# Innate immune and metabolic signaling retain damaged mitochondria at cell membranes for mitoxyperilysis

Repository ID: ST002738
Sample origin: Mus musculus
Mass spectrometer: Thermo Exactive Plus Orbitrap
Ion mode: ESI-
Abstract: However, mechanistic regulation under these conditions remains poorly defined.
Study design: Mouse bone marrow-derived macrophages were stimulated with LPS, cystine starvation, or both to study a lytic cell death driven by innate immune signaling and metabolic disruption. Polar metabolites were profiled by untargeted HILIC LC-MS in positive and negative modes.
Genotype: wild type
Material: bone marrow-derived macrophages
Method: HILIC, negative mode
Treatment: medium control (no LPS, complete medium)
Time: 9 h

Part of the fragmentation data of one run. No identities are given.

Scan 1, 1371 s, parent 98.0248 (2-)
- s (>50%): 98.0248
- w (<10%): 55.9727, 61.7036, 67.5828, 69.5218, 70.0294, 78.9592, 79.9632, 80.0140, 88.0927, 102.6136, 107.1602, 109.8559, 111.1282

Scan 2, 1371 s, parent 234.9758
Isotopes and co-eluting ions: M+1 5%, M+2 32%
- s (>50%): 59.0133
- w (<10%): 131.9728, 175.9629

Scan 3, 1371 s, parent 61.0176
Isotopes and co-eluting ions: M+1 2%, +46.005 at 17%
- s (>50%): 61.0176
- w (<10%): 60.9881, 60.9926

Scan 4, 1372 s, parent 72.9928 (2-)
- s (>50%): 72.9928
- w (<10%): 60.0167, 60.8463, 68.0035, 68.9983, 69.4753, 76.8140, 76.8934, 81.2042

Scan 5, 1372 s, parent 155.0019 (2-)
- s (>50%): 59.0134, 78.9587, 84.0454, 96.9697, 172.9580
- m (10-50%): 84.4077, 111.0819, 113.0610, 115.1578, 117.0525, 128.0350, 130.1667, 152.7699, 159.7396

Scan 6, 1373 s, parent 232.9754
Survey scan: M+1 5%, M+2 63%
- s (>50%): 59.0133
- w (<10%): 188.9858

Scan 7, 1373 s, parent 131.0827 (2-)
- s (>50%): 131.0827
- w (<10%): 57.0072, 59.0132, 68.1750, 69.4131, 69.9475, 85.0658, 87.0450, 98.9867, 102.8581, 112.8370, 141.5601, 145.2793, 145.9609

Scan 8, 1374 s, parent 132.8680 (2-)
- s (>50%): 115.0038
- m (10-50%): 71.0135, 132.8680
- w (<10%): 72.9928, 89.0244

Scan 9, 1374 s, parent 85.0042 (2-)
- s (>50%): 85.0042
- m (10-50%): 57.9929
- w (<10%): 65.8864, 70.6131, 75.1060, 75.7036, 77.1522, 88.6118, 92.7685, 96.5569, 98.8272, 99.7435, 102.8650, 104.9483

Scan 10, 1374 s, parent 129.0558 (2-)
- s (>50%): 129.0558
- m (10-50%): 57.0339, 59.0133, 85.0292, 85.0657, 111.0452
- w (<10%): 81.9761, 83.0500, 91.4479, 102.1839, 107.5625, 108.8494, 117.2967, 118.2369

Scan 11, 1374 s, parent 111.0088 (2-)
- s (>50%): 67.0185, 111.0089
- m (10-50%): 68.0138, 78.9588
- w (<10%): 57.3843, 71.8671, 72.1276, 81.1173, 82.1631, 83.0500, 84.0089, 106.2635, 119.0669, 121.7074

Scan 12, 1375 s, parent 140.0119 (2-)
- s (>50%): 78.9588
- w (<10%): 82.0409, 140.0119

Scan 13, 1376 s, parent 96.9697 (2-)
- s (>50%): 78.9588
- m (10-50%): 96.9696

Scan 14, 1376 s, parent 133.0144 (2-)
- s (>50%): 115.0038
- m (10-50%): 71.0135, 133.0144
- w (<10%): 72.9928, 89.0244

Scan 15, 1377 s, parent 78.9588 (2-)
- s (>50%): 78.9588

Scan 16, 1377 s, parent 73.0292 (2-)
- s (>50%): 73.0292
- w (<10%): 56.8522, 59.5280, 60.4488, 66.2101, 67.0030, 68.0423, 68.3174, 79.6693, 83.1907, 83.8323, 85.1470

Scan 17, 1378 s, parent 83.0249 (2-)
- s (>50%): 83.0249
- w (<10%): 55.8608, 57.4262, 59.3122, 61.7988, 65.0141, 65.9981, 68.0012, 78.2053, 81.0345, 81.3744, 91.1354, 93.7802, 103.4666

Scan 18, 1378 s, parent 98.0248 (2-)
- s (>50%): 98.0248
- w (<10%): 50.7706, 52.5064, 62.5543, 63.2101, 63.5937, 64.1369, 69.6765, 71.7462, 79.9630, 80.0139, 80.0228, 80.6576, 103.1133

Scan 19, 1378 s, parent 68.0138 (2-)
- s (>50%): 50.0030, 68.0138
- w (<10%): 65.9981

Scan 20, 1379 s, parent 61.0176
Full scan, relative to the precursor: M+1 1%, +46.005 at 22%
- s (>50%): 61.0176
- w (<10%): 60.9881, 60.9926

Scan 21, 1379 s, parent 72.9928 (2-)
- s (>50%): 72.9928
- w (<10%): 56.4618, 70.5627, 84.8206, 88.7035

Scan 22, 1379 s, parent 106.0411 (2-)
- s (>50%): 106.0412
- m (10-50%): 64.0188, 65.0141
- w (<10%): 51.0956, 70.0770, 76.6928, 80.4146, 91.6317, 104.2193, 109.5009, 116.1050

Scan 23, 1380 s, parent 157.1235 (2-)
- s (>50%): 157.1236
- m (10-50%): 97.0659
- w (<10%): 59.0132, 75.0084, 95.0503, 96.9697, 107.2037, 111.0816, 113.0609, 113.0974, 120.5759, 130.0410, 130.4580, 139.0767

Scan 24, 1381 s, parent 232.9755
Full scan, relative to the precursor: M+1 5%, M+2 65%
- s (>50%): 59.0133
- w (<10%): 188.9858

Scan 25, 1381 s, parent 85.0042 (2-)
- s (>50%): 85.0042
- m (10-50%): 57.9929
- w (<10%): 51.5928, 52.2532, 54.7880, 57.0667, 60.1642, 61.1259, 63.1225, 63.3509, 63.3911, 91.6329, 103.6993

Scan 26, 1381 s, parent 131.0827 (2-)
- s (>50%): 131.0827
- m (10-50%): 87.0450
- w (<10%): 50.8062, 51.4079, 56.9783, 59.0133, 85.0291, 85.0657, 88.0403, 91.6325, 126.4956, 127.2977, 149.2475

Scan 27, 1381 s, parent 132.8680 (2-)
- s (>50%): 115.0038
- m (10-50%): 71.0135, 132.8681
- w (<10%): 72.9928, 89.0244

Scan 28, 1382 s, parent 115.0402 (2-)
- s (>50%): 71.0499, 115.0401
- m (10-50%): 59.0133, 71.0135, 73.0404, 97.0296
- w (<10%): 52.1875, 58.4084, 95.4536, 108.0158, 111.4020, 118.4466, 126.0269

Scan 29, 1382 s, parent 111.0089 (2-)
- s (>50%): 67.0185, 111.0089
- m (10-50%): 68.0138, 78.9589
- w (<10%): 52.2694, 53.4181, 53.4864, 65.9981, 73.9131, 75.2173, 82.2178, 83.2002, 86.9419, 91.6320

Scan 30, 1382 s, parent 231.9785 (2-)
- s (>50%): 59.0133
- w (<10%): 187.9891

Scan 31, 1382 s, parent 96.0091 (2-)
- s (>50%): 68.0137, 96.0091
- m (10-50%): 77.9693, 78.9588
- w (<10%): 50.0029, 52.0186, 65.1749, 68.8077, 71.5848, 74.1120, 81.5785, 99.1654, 100.6930, 105.5103

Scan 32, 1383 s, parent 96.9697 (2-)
- s (>50%): 78.9588
- m (10-50%): 96.9696

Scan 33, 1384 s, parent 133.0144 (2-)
- s (>50%): 115.0038
- m (10-50%): 71.0135, 133.0144
- w (<10%): 72.9928, 89.0243

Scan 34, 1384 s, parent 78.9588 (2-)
- s (>50%): 78.9588

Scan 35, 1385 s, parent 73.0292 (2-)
- s (>50%): 73.0292
- w (<10%): 52.4361, 52.5091, 53.9497, 54.7557, 66.4802, 69.3810

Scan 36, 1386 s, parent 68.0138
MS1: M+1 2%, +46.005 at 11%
- s (>50%): 50.0030, 68.0138
- w (<10%): 65.9981

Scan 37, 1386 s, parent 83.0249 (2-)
- s (>50%): 83.0249
- w (<10%): 60.0207, 65.0141, 65.3708, 65.9980, 66.9589, 68.0013, 80.7492, 81.0345

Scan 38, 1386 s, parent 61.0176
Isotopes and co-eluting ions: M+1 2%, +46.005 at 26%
- s (>50%): 61.0176
- w (<10%): 60.9881, 60.9926

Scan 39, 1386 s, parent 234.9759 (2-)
- s (>50%): 59.0133
- w (<10%): 131.9728, 175.9626

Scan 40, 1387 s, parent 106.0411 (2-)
- s (>50%): 106.0412
- m (10-50%): 65.0141
- w (<10%): 54.6442, 55.2051, 58.9302, 64.0188, 65.9979, 70.4194, 75.9208, 90.9284, 97.9816, 111.7422, 116.2803, 119.9782

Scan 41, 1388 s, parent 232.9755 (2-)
- s (>50%): 59.0133
- w (<10%): 188.9857, 214.9146

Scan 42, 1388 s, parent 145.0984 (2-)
- s (>50%): 145.0985
- w (<10%): 69.0343, 83.0500, 97.0774, 101.0609, 118.0414, 127.0516, 128.0355

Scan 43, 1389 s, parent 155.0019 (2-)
- s (>50%): 96.9697
- m (10-50%): 78.9587, 128.0353
- w (<10%): 53.1084, 76.2913, 76.6130, 84.0455, 100.5830, 104.4744, 111.0814, 119.7144, 128.8134, 143.5386, 173.6378

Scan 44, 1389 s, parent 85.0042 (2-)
- s (>50%): 85.0042
- m (10-50%): 57.9928
- w (<10%): 57.2718, 60.0479, 79.9315, 82.7389, 92.4275, 92.9319, 96.5536, 97.5322, 100.2352

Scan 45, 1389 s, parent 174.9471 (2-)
- s (>50%): 78.9588
- w (<10%): 59.0132, 156.9442, 174.9472

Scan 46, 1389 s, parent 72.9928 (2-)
- s (>50%): 72.9928
- w (<10%): 50.6018, 51.7879, 53.7107, 64.1119, 65.1526, 71.0638, 76.5609

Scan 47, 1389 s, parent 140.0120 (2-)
- s (>50%): 78.9588
- w (<10%): 82.0409, 140.0119

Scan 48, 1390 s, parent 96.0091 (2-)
- s (>50%): 68.0138, 96.0091
- m (10-50%): 52.0186, 77.9693, 78.9588
- w (<10%): 50.0029, 54.6542, 59.3553, 65.9980, 67.9638, 88.8448, 92.5279, 99.5434, 113.9422

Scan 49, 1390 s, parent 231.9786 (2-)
- s (>50%): 59.0133
- w (<10%): 187.9886

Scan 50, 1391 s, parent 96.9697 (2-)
- s (>50%): 78.9588
- m (10-50%): 96.9697

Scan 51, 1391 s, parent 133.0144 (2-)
- s (>50%): 115.0038
- m (10-50%): 71.0135, 72.9928, 133.0144
- w (<10%): 89.0243

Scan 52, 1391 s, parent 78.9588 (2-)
- s (>50%): 78.9588
- w (<10%): 62.9636

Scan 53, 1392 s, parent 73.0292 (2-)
- s (>50%): 73.0292
- w (<10%): 50.0690, 51.7099, 53.8133, 58.3537, 78.6583, 87.0896

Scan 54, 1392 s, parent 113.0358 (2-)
- s (>50%): 69.0342, 86.0246, 113.0358
- m (10-50%): 67.2851, 71.0246, 72.6604, 83.0252, 85.1558, 88.2064, 102.0299, 104.2221, 111.0899, 116.3668, 120.3068

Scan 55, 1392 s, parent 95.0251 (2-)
- s (>50%): 76.9698
- m (10-50%): 68.0138, 95.0251
- w (<10%): 50.0029, 67.0298

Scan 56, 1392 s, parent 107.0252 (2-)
- s (>50%): 65.9981, 107.0251
- m (10-50%): 64.0061, 65.0140
- w (<10%): 51.7740, 68.5212, 77.0934, 77.4622, 83.7046, 85.1177, 102.2179, 109.9280, 112.1062, 123.3198

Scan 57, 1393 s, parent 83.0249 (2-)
- s (>50%): 83.0249
- w (<10%): 55.4696, 62.0734, 65.0140, 65.9981, 67.6850, 68.0012, 68.9714, 69.8239, 80.8148, 87.7494, 93.3370, 100.3375, 101.9276

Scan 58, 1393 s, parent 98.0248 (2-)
- s (>50%): 98.0248
- w (<10%): 61.0327, 74.4463, 79.7249, 83.8142, 94.1311, 100.5401

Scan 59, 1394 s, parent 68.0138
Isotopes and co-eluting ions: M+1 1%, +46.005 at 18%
- s (>50%): 68.0138
- m (10-50%): 50.0030
- w (<10%): 65.9981

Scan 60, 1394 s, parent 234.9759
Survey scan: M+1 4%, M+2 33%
- s (>50%): 59.0133
- w (<10%): 131.9728, 175.9628

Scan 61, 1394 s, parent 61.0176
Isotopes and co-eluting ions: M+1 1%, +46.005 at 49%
- s (>50%): 61.0176
- w (<10%): 60.9881, 60.9926

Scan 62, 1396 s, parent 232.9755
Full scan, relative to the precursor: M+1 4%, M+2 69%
- s (>50%): 59.0133
- w (<10%): 188.9858, 214.9144

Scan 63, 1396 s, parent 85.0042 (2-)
- s (>50%): 85.0042
- w (<10%): 55.8533, 57.9929, 61.5817, 70.3186, 71.7252, 74.5258, 75.7325, 88.2380, 91.6322, 97.3066

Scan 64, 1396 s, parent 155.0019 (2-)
- s (>50%): 96.9698
- m (10-50%): 74.0244, 78.9588, 79.0165, 79.3595, 84.0454, 85.0472, 91.6326, 98.4292, 110.1926, 111.0817, 125.0557, 151.1197, 152.6410

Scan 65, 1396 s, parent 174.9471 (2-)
- s (>50%): 78.9588
- m (10-50%): 174.9471
- w (<10%): 59.0133, 156.9444

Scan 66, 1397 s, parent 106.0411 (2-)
- s (>50%): 106.0412
- w (<10%): 52.5327, 59.3241, 59.4312, 64.0188, 65.0140, 65.9980, 66.1008, 76.9637, 82.7099, 111.0416

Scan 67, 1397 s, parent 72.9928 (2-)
- s (>50%): 72.9928
- w (<10%): 55.8457, 64.4909, 75.0633, 87.7990, 89.6397

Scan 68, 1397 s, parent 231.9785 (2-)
- s (>50%): 59.0133
- m (10-50%): 187.9886

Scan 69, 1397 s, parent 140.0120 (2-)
- s (>50%): 78.9588
- m (10-50%): 140.0120

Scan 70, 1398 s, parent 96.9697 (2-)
- s (>50%): 78.9588
- m (10-50%): 96.9697

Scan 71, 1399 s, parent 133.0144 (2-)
- s (>50%): 115.0038
- m (10-50%): 71.0135, 72.9928, 133.0144
- w (<10%): 89.0243

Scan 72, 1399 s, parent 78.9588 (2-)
- s (>50%): 78.9588

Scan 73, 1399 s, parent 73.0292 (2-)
- s (>50%): 73.0292
- w (<10%): 51.2393, 58.3789, 61.8893, 63.0220, 75.5807, 81.9994, 86.1666

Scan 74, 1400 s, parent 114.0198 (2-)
- s (>50%): 96.0092
- m (10-50%): 52.0186, 72.0088, 72.9928, 114.0199
- w (<10%): 54.7762, 59.0830, 66.5408, 76.7373, 86.0248, 97.0291, 98.9690, 99.7675, 104.6724

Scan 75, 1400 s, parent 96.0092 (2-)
- s (>50%): 68.0138, 96.0091
- m (10-50%): 50.0029
- w (<10%): 52.0186, 54.5022, 70.0218, 71.7015, 75.3109, 78.9587, 85.1858, 87.3874, 112.6332, 113.4259, 114.4522

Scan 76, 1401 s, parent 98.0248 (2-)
- s (>50%): 98.0248
- w (<10%): 50.6979, 55.3095, 66.4124, 71.0134, 72.7288, 72.8747, 79.9630, 80.0138, 92.7667, 95.2950, 110.2121, 114.2538, 115.5358

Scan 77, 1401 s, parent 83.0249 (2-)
- s (>50%): 83.0249
- w (<10%): 65.0141, 65.9981, 66.9588, 68.0012, 68.5134, 75.0584, 81.0344

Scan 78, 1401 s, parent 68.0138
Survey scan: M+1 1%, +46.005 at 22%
- s (>50%): 50.0030, 68.0138
- w (<10%): 65.9981

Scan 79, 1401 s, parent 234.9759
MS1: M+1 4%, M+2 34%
- s (>50%): 59.0133
- w (<10%): 131.9729, 175.9626

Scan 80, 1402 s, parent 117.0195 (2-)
- s (>50%): 73.0292
- m (10-50%): 117.0195
- w (<10%): 59.0134, 71.0499, 90.0098, 99.0088, 99.9260

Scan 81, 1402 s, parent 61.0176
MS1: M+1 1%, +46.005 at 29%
- s (>50%): 61.0176
- w (<10%): 60.9881, 60.9926

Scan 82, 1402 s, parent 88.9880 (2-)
- s (>50%): 59.0133, 60.9926
- m (10-50%): 88.9880
- w (<10%): 62.0126, 64.7680, 68.4229, 75.7512, 81.3730, 83.5955, 85.8911, 87.3159, 90.5703, 93.7817, 102.3087

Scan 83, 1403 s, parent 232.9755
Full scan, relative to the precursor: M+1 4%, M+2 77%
- s (>50%): 59.0133
- w (<10%): 188.9859, 214.9149

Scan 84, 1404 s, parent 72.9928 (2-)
- s (>50%): 72.9928
- w (<10%): 51.6005, 55.9989, 56.0601, 57.1375, 63.7083, 67.6560, 68.2949, 75.7045, 89.8031

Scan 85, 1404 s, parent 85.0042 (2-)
- s (>50%): 85.0042
- w (<10%): 57.9929, 67.2418, 69.3506, 88.6332, 91.6321, 91.7460, 93.7506, 100.9436

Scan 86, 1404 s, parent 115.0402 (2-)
- s (>50%): 71.0499
- m (10-50%): 59.0133, 71.0135, 73.0404, 97.0295, 115.0402
- w (<10%): 79.2840, 85.0043, 108.7797, 111.8839, 112.8256

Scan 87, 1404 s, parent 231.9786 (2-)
- s (>50%): 59.0133
- w (<10%): 187.9888

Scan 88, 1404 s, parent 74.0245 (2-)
- s (>50%): 74.0245
- m (10-50%): 57.9930, 58.0055
- w (<10%): 51.9325, 52.1005, 53.5653, 53.9078, 55.1084, 60.0671, 68.4804, 84.2042

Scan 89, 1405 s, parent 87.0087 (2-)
- s (>50%): 87.0087
- w (<10%): 50.1048, 52.1478, 53.6460, 55.6880, 56.1143, 63.8104, 74.8756

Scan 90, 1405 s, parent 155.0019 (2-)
- s (>50%): 96.9697
- m (10-50%): 78.9587, 136.9180
- w (<10%): 51.5770, 53.3932, 59.0131, 85.2212, 92.6902, 96.6266, 103.3725, 104.8548, 141.2905, 152.1511, 168.1168

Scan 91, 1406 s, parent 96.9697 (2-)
- s (>50%): 78.9588
- m (10-50%): 96.9697
